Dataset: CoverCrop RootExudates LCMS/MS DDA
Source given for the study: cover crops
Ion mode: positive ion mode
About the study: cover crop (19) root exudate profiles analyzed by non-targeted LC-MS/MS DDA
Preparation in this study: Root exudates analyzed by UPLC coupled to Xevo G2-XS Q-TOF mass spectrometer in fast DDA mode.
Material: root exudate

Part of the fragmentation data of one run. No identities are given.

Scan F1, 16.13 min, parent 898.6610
m/e;Intensity
215.139;95
269.025;95
323.118;86
347.185;100
359.739;224
370.320;114
451.339;90
581.011;86
643.070;95
679.468;143
798.974;86
869.581;90
878.079;243
898.666;999

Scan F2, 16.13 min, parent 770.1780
m/e;Intensity
138.156;78
193.078;58
250.072;65
526.802;78
567.346;58
573.493;78
688.970;97
737.826;220
750.827;68
752.166;58
755.991;110
770.181;999

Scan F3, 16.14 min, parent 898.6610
m/e;Intensity
273.186;791
383.254;749
389.236;791
425.313;749
587.405;957
698.128;791
714.657;749
786.530;999
817.964;874
872.232;999

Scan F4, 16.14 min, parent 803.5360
m/e;Intensity
123.941;56
216.923;68
308.861;71
331.216;77
331.666;65
333.224;96
483.346;56
591.365;59
653.342;102
659.045;87
659.082;68
685.943;93
704.621;74
729.569;65
729.589;56
757.386;84
774.816;96
787.762;65
803.535;999

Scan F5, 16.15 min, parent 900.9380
m/e;Intensity
319.901;811
375.254;562
505.340;718
573.172;780
590.061;562
639.983;999
665.705;718
678.965;624
778.530;562
796.528;562

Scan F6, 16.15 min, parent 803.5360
m/e;Intensity
245.075;67
299.082;60
353.143;67
367.251;67
405.163;110
448.292;67
477.099;67
491.799;87
510.269;67
531.889;83
597.647;103
634.689;156
648.463;107
722.928;67
729.587;70
730.687;67
741.187;63
759.563;83
769.567;83
784.519;83
786.315;63
803.543;999

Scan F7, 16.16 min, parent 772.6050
m/e;Intensity
250.135;28
319.199;28
355.065;41
482.366;26
581.384;91
645.191;45
648.915;31
772.607;999

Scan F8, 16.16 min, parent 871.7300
m/e;Intensity
124.025;968
520.329;968
564.993;718
592.423;937
593.868;562
771.533;656
853.716;999

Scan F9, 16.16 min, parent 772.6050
m/e;Intensity
101.100;50
250.151;58
427.304;48
456.100;42
670.469;40
705.479;37
735.552;46
762.444;46
772.616;999

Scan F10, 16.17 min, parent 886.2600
m/e;Intensity
333.365;72
387.235;50
653.444;50
735.831;67
776.496;75
831.538;56
846.990;67
867.866;50
886.254;999

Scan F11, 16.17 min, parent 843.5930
m/e;Intensity
101.100;109
289.201;46
296.269;64
313.197;71
333.879;51
399.259;61
419.279;46
574.045;48
643.502;51
643.963;46
667.779;46
705.996;53
728.486;48
758.983;48
772.645;46
781.231;64
820.093;46
825.710;66
831.747;46
843.598;999

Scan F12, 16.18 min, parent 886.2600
m/e;Intensity
397.125;77
493.528;67
567.357;67
607.262;64
681.441;131
717.146;58
753.101;58
778.481;96
789.274;67
802.367;58
811.714;64
827.980;71
845.564;64
856.188;205
858.530;77
869.108;80
886.272;999

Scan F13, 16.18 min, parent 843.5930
m/e;Intensity
97.104;642
355.065;678
364.360;999
541.484;999
569.416;820
621.403;642
653.957;713
691.489;820
702.773;856
718.925;642
728.950;820
758.668;678
797.696;999

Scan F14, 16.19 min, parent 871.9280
m/e;Intensity
264.174;221
270.935;304
475.155;230
526.838;203
532.892;166
703.091;184
718.451;230
745.951;175
749.370;304
858.007;193
871.928;999

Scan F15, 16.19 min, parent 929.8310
m/e;Intensity
317.883;87
581.440;131
765.505;166
847.987;148
848.943;83
888.859;87
889.758;135
892.881;79
929.838;999

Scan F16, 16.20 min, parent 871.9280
m/e;Intensity
307.147;61
487.324;67
600.979;99
662.931;55
699.532;52
717.632;90
744.590;99
751.151;113
752.598;96
756.185;55
780.020;70
796.012;78
825.665;55
839.209;250
843.591;52
871.922;999

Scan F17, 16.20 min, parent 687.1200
m/e;Intensity
107.957;620
177.109;396
250.105;327
261.107;310
266.891;344
278.813;517
370.451;568
498.380;344
525.049;999
603.190;568
647.522;431
647.772;448
660.397;310
677.549;413
683.394;327

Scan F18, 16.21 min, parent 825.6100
m/e;Intensity
213.113;57
369.901;66
660.714;92
673.582;72
696.678;86
737.399;72
744.948;83
774.154;66
799.202;52
803.864;55
804.188;60
825.613;999

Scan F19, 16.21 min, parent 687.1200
m/e;Intensity
133.083;588
375.102;558
400.041;735
414.004;705
459.783;588
468.304;588
484.520;588
486.133;529
499.159;940
588.256;823
637.395;558
660.387;617
663.303;735
665.795;999
670.704;588

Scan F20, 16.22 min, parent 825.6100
m/e;Intensity
350.038;298
439.795;730
524.446;268
583.899;358
620.268;402
653.945;298
657.026;402
664.932;999
690.972;716
775.833;387
787.587;313
798.518;358

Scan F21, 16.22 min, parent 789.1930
m/e;Intensity
115.076;13
117.098;24
309.206;14
376.105;26
383.212;26
383.955;15
460.931;17
493.827;17
505.341;18
552.025;20
596.261;29
617.518;13
647.102;20
702.580;12
738.085;24
758.801;12
764.490;16
767.506;13
783.804;13
784.791;12
786.363;15
789.200;999

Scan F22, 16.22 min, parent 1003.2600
m/e;Intensity
117.095;33
155.050;20
372.099;24
446.116;23
447.119;34
522.125;17
593.698;17
648.979;19
733.805;26
756.106;22
769.493;18
805.781;30
852.500;22
886.570;17
888.629;20
922.922;20
938.953;20
963.038;29
975.761;18
999.410;21
1003.248;999

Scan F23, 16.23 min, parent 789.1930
m/e;Intensity
123.935;13
127.077;17
155.178;15
160.038;14
214.990;20
469.935;17
500.842;15
502.829;14
549.368;29
593.993;16
599.213;18
639.493;16
654.496;16
721.984;14
743.597;20
746.696;19
761.488;13
772.212;17
772.924;29
775.052;23
776.495;16
789.192;999

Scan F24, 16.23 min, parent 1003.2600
m/e;Intensity
328.961;51
497.886;84
648.777;40
720.933;51
810.656;60
835.939;93
851.655;53
932.589;53
956.950;40
989.435;44
1003.264;999

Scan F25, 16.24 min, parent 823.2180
m/e;Intensity
117.089;62
125.135;68
186.127;58
197.126;65
230.092;62
334.031;65
385.310;81
595.792;62
617.529;58
636.488;58
656.440;65
700.469;101
763.965;81
823.210;999

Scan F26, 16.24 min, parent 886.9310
m/e;Intensity
205.072;49
289.138;88
330.220;69
352.018;52
619.571;55
672.984;77
711.914;115
717.091;49
721.211;129
756.851;58
804.948;63
804.976;66
838.224;118
841.675;55
844.083;66
857.915;63
886.934;999

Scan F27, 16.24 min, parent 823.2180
m/e;Intensity
128.165;43
283.265;31
369.367;43
423.242;34
491.389;31
535.845;33
600.386;59
603.395;31
686.998;57
694.469;31
740.228;57
741.971;43
760.162;40
803.852;34
803.889;65
807.991;41
817.815;48
823.226;999

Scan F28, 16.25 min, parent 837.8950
m/e;Intensity
173.148;32
223.081;37
231.199;43
242.974;68
284.995;54
286.051;37
296.100;32
357.064;34
361.071;75
623.458;34
634.415;68
641.131;39
652.322;64
701.805;39
725.074;37
798.963;32
837.891;999

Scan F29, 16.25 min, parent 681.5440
m/e;Intensity
100.109;145
137.114;276
186.117;131
289.112;179
300.931;152
313.111;241
342.107;124
455.130;124
505.330;193
512.892;248
559.044;172
618.165;159
622.502;124
664.636;165
681.549;999

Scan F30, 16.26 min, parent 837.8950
m/e;Intensity
116.116;69
118.988;55
289.240;73
325.171;49
356.068;39
356.087;47
357.051;57
357.067;57
417.025;45
475.107;43
515.476;77
693.329;75
722.524;106
737.521;49
751.729;49
761.406;41
779.219;51
820.652;41
822.392;53
824.288;90
834.878;49
837.905;999
